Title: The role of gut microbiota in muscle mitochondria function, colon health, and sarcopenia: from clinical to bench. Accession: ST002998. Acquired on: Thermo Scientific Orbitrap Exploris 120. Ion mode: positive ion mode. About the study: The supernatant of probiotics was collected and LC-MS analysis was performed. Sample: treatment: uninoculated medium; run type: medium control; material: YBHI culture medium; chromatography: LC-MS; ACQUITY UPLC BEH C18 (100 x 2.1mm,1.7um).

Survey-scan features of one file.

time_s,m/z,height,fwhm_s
269,555.2,2.3e6,3
269,598.3,8.7e5,3
269,617.8,7.6e5,5
269,768.4,7.4e5,3
269,887.4,7.2e5,5
269,487.2,6.9e5,4
269,452.7,6.4e5,5
269,291.2,5.6e5,4
269,662.8,4.8e5,5
269,315.2,4.5e5,3
269,559.2,4.2e5,4
269,587.0,4.1e5,5
269,481.7,2.8e5,3
269,453.2,2.6e5,5
269,201.1,2.3e5,3
269,654.2,1.9e6,3
269,205.1,1.4e6,4
269,410.2,1.1e6,4
269,405.2,9.1e5,3
269,681.3,9.0e5,3
269,768.9,6.6e5,3
269,481.2,6.1e5,3
269,351.7,5.4e5,3
269,511.2,5.2e5,5
269,420.2,4.2e5,6
269,700.3,4.0e5,4
269,281.1,3.6e5,9
269,614.2,3.4e5,3
269,604.3,3.3e5,7
269,536.2,2.9e5,4
270,333.2,1.4e6,3
270,366.2,1.3e6,4
270,75.0,1.0e6,3
270,442.3,8.5e5,3
270,414.1,7.4e5,3
270,466.2,7.3e5,4
270,413.8,7.1e5,6
270,633.3,6.4e5,5
270,586.2,5.4e5,3
270,699.8,5.3e5,3
270,670.1,4.6e5,3
270,553.3,4.5e5,4
270,970.4,3.8e5,3
270,688.3,2.9e5,3
270,553.8,2.9e5,5
270,476.2,2.8e5,7
270,307.7,2.7e5,5
270,500.3,2.5e5,4
270,522.8,2.3e5,4
270,452.2,2.3e5,3
270,765.4,2.3e5,4
271,618.3,1.6e6,3
271,728.4,1.6e6,3
271,551.2,1.5e6,3
271,728.9,1.2e6,3
271,396.2,1.0e6,4
271,233.1,9.4e5,19
271,565.1,7.9e5,3
271,697.3,7.3e5,3
271,352.1,6.4e5,3
271,446.2,6.0e5,3
271,429.7,5.6e5,3
271,626.8,3.4e5,3
271,451.2,3.4e5,5
271,632.9,3.2e5,3
271,220.6,3.0e5,5
271,228.1,2.7e5,7
271,764.9,2.6e5,4
271,521.8,2.6e5,5
271,455.3,2.4e5,5
271,347.2,2.3e5,3
271,265.2,2.3e5,6
271,438.7,1.4e6,4
271,624.3,1.3e6,4
271,847.3,1.2e6,3
271,777.4,8.0e5,3
271,777.9,6.3e5,3
271,752.9,5.8e5,3
271,430.2,2.7e5,3
271,735.3,2.6e5,4
272,465.2,1.3e6,3
272,770.3,7.1e5,4
272,565.3,5.5e5,3
272,523.8,5.2e5,5
272,737.2,4.4e5,3
272,939.4,3.5e5,3
272,1090.4,3.2e5,3
272,565.8,3.0e5,3
272,288.2,2.9e5,5
272,687.3,2.8e5,6
272,532.2,2.5e5,3
273,542.2,1.8e6,3
273,406.1,1.7e6,3
273,493.2,1.4e6,3
273,622.2,1.4e6,3
273,507.2,1.2e6,3
273,573.3,1.0e6,3
273,508.7,9.1e5,3
273,975.3,8.9e5,3
273,509.2,4.4e5,3
273,524.2,3.3e5,7
273,868.3,2.7e5,5
273,669.1,2.5e5,3
273,546.3,2.3e5,4
273,476.7,9.5e5,3
273,290.1,7.1e5,4
273,301.7,6.8e5,3
273,602.3,4.9e5,2
273,392.1,3.4e5,3
273,301.2,3.4e5,5
273,591.8,3.0e5,4
273,302.2,2.7e5,3
273,240.2,2.6e5,5
273,644.3,2.3e5,4
273,447.2,2.3e5,3
273,550.3,2.2e5,6
274,711.3,1.6e6,3
274,424.1,8.4e5,3
274,423.2,6.6e5,4
274,486.3,5.4e5,3
274,1103.4,5.1e5,2
274,437.2,5.0e5,3
274,642.2,4.3e5,3
274,952.4,3.6e5,4
274,969.9,3.5e5,3
274,304.2,2.7e5,3
274,494.8,2.3e5,3
275,316.2,2.4e6,7
275,753.3,1.4e6,3
275,570.3,1.4e6,3
275,753.8,1.1e6,3
275,316.7,8.5e5,8
275,837.3,8.2e5,3
275,635.3,7.3e5,3
275,591.3,6.0e5,5
275,831.4,5.7e5,3
275,979.4,5.2e5,3
275,978.9,4.5e5,3
275,764.3,4.4e5,3
275,831.9,4.3e5,3
275,827.3,3.6e5,4
275,377.2,3.3e5,3
275,520.2,3.2e5,3
275,797.3,2.7e5,4
275,764.8,2.6e5,3
275,827.8,2.5e5,3
275,796.8,2.3e5,2
275,863.4,2.3e5,4
275,849.3,3.3e6,2
275,505.2,2.1e6,3
275,489.2,1.3e6,3
275,890.3,1.2e6,3
275,745.3,1.1e6,3
275,977.4,1.1e6,3
275,710.3,9.8e5,3
275,803.4,5.8e5,3
275,489.7,5.2e5,3
275,514.7,4.9e5,3
275,805.8,4.8e5,3
275,479.2,4.3e5,3
275,417.2,3.6e5,2
275,669.3,2.7e5,3
275,806.3,2.6e5,4
275,459.3,2.6e5,5
275,200.6,2.4e5,13
275,515.2,2.3e5,3
276,527.1,8.0e5,2
276,767.3,4.5e5,2
276,496.3,3.5e5,3
276,587.2,2.8e5,3
276,805.3,2.7e5,4
276,705.3,2.7e5,4
277,495.8,6.4e5,3
277,487.2,6.1e5,3
277,566.2,4.7e5,3
277,648.2,4.3e5,3
277,222.6,3.3e5,3
277,325.1,3.3e5,3
277,444.3,3.2e5,3
277,436.6,3.2e5,4
277,319.2,3.2e5,5
277,816.9,2.3e5,6
277,543.3,2.3e5,5
277,436.9,2.2e5,3
277,623.2,2.7e6,3
277,396.2,2.1e6,3
277,817.4,1.6e6,3
277,817.9,1.1e6,3
277,600.3,7.7e5,3
277,909.4,6.1e5,3
277,447.3,5.8e5,4
277,253.6,5.7e5,5
277,229.6,5.1e5,3
277,679.3,2.7e5,3
277,447.8,2.6e5,5
278,396.7,7.8e5,3
278,1009.9,7.7e5,3
278,1010.4,7.6e5,3
278,333.2,5.4e5,4
278,750.3,4.1e5,3
278,795.4,3.2e5,4
278,418.7,2.8e5,4
278,427.2,2.7e5,5
278,961.9,2.7e5,3
279,1018.9,1.0e6,3
279,1019.4,1.0e6,3
279,627.8,4.7e5,3
279,418.9,4.2e5,3
279,572.3,3.5e5,2
279,419.2,3.3e5,3
279,628.3,3.1e5,7
279,477.3,2.9e5,3
279,755.2,2.8e5,3
279,378.7,2.2e5,5
279,751.3,1.3e6,3
279,507.3,1.0e6,4
279,655.3,1.0e6,3
279,515.1,8.5e5,3
279,655.1,7.9e5,3
279,521.2,7.3e5,3
279,556.2,7.1e5,3
279,655.6,6.9e5,3
279,430.2,5.5e5,3
279,507.8,5.1e5,5
279,873.7,4.4e5,2
279,655.8,4.3e5,2
279,215.6,4.2e5,3
279,991.4,3.7e5,2
279,873.1,3.5e5,4
279,457.2,3.3e5,3
279,927.4,3.3e5,2
279,394.1,2.7e5,4
279,416.2,2.6e5,5
280,706.2,2.4e6,3
280,338.2,1.5e6,3
280,845.8,8.1e5,5
280,939.9,6.9e5,3
280,940.4,6.5e5,3
280,409.0,6.1e5,3
280,786.3,5.1e5,3
280,338.7,4.7e5,3
280,873.4,4.7e5,3
280,586.3,3.6e5,5
280,323.2,3.1e5,3
281,471.2,2.6e6,3
281,1059.4,1.2e6,3
281,528.2,8.3e5,3
281,402.2,7.1e5,3
281,846.3,6.0e5,3
281,572.3,6.0e5,3
281,334.7,5.6e5,3
281,1050.4,4.8e5,4
281,1049.9,4.0e5,3
281,351.7,3.8e5,3
281,366.2,3.1e5,3
281,1002.4,2.6e5,3
281,1001.9,2.3e5,3
281,304.6,2.2e5,2
282,1058.9,1.1e6,3
282,387.7,7.8e5,3
282,558.3,5.8e5,4
282,986.8,3.8e5,3
282,582.3,3.8e5,3
282,388.2,3.1e5,3
282,987.3,2.5e5,3
282,924.4,2.4e5,3
282,924.9,2.3e5,3
282,475.8,6.3e5,3
282,627.3,6.1e5,3
282,272.1,5.0e5,5
282,1031.4,4.8e5,4
282,1031.9,3.9e5,5
282,476.3,3.6e5,3
282,446.7,2.5e5,4
282,570.8,2.5e5,4
283,517.3,1.8e6,3
283,259.2,1.1e6,3
283,803.0,4.5e5,3
283,711.3,4.0e5,3
283,967.4,3.7e5,3
283,967.9,3.6e5,3
283,1099.4,3.2e5,3
283,1098.9,3.1e5,4
283,803.4,3.1e5,4
283,259.7,3.0e5,3
283,711.7,2.9e5,3
284,694.3,6.4e5,3
284,694.6,3.9e5,5
284,694.8,3.8e5,3
284,694.1,3.5e5,3
284,496.3,3.0e5,4
284,802.7,2.9e5,3
284,555.5,2.9e5,3
284,133.1,3.1e6,5
284,714.6,1.0e6,3
284,714.8,7.3e5,3
284,714.3,6.7e5,3
284,597.3,4.5e5,3
284,715.1,4.5e5,3
284,291.2,3.3e5,4
285,115.1,7.8e5,10
285,278.2,6.2e5,3
285,250.2,4.1e5,5
285,214.0,3.2e5,18
285,340.2,3.1e5,3
285,229.6,2.8e5,3
285,719.1,2.6e5,3
285,437.2,2.6e5,4
286,443.2,2.3e6,5
286,600.3,5.1e5,3
286,718.6,4.6e5,3
286,473.2,4.2e5,2
286,540.3,4.2e5,2
286,600.1,3.8e5,3
286,718.3,3.5e5,2
286,600.6,3.0e5,3
286,726.4,2.6e5,4
286,230.6,2.6e5,3
286,497.9,1.3e6,3
286,279.2,1.1e6,3
286,498.3,1.0e6,3
286,289.1,9.3e5,5
286,432.2,4.4e5,5
286,264.7,3.6e5,2
286,218.2,3.2e5,20
287,319.1,2.9e6,3
287,238.2,2.0e6,7
287,251.1,1.0e6,4
287,268.2,8.8e5,6
287,216.6,8.7e5,3
287,264.2,8.5e5,7
287,265.2,6.8e5,3
287,308.2,6.3e5,4
287,278.7,2.7e5,5
287,615.3,2.6e5,5
287,468.6,2.3e5,4
288,116.1,3.6e6,12
288,298.2,5.4e5,5
288,372.2,4.9e5,5
288,643.3,4.4e5,5
288,254.1,3.3e5,6
288,501.3,3.2e5,3
288,228.1,2.9e5,4
288,523.3,2.3e6,4
288,157.1,2.3e6,7
288,188.1,1.3e6,5
288,224.1,1.0e6,6
288,292.2,8.9e5,7
288,795.4,7.1e5,3
288,70.1,5.3e5,7
288,126.1,4.1e5,8
288,370.7,3.6e5,3
289,266.7,1.6e6,2
289,197.1,1.5e6,7
289,697.5,1.1e6,4
289,621.3,7.2e5,5
289,112.1,6.4e5,7
289,969.5,4.4e5,3
289,532.3,4.4e5,5
290,90.1,8.6e5,11
290,371.2,6.9e5,7
290,219.1,5.4e5,5
291,487.8,9.5e5,3
291,271.2,5.9e5,5
291,239.1,5.2e5,7
291,488.3,5.1e5,3
291,471.2,3.6e5,6
292,252.1,2.8e6,5
292,390.7,4.2e5,6
292,173.1,3.9e5,9
292,290.2,2.8e5,3
292,174.1,1.0e6,5
292,115.1,5.2e5,5
293,169.1,8.8e5,7
293,358.2,6.9e5,5
293,101.1,4.9e5,3
293,314.2,2.5e5,8
293,212.2,2.5e5,7
294,418.2,7.5e5,3
294,184.1,5.2e5,8
294,515.4,2.6e5,5
294,400.3,2.6e5,5
294,484.8,2.3e5,7
294,491.8,1.8e6,8
294,492.3,9.8e5,8
294,301.7,4.6e5,4
294,223.2,2.7e5,6
294,541.3,2.3e5,7
295,369.7,8.0e5,4
295,194.1,6.3e5,37
295,745.9,3.5e5,3
295,344.2,3.2e5,5
295,287.7,2.9e5,5
295,405.2,2.8e5,3
295,355.7,2.6e5,3
295,497.6,1.1e6,4
295,497.9,8.4e5,3
295,477.8,7.8e5,7
295,165.6,5.1e5,4
295,289.7,4.8e5,3
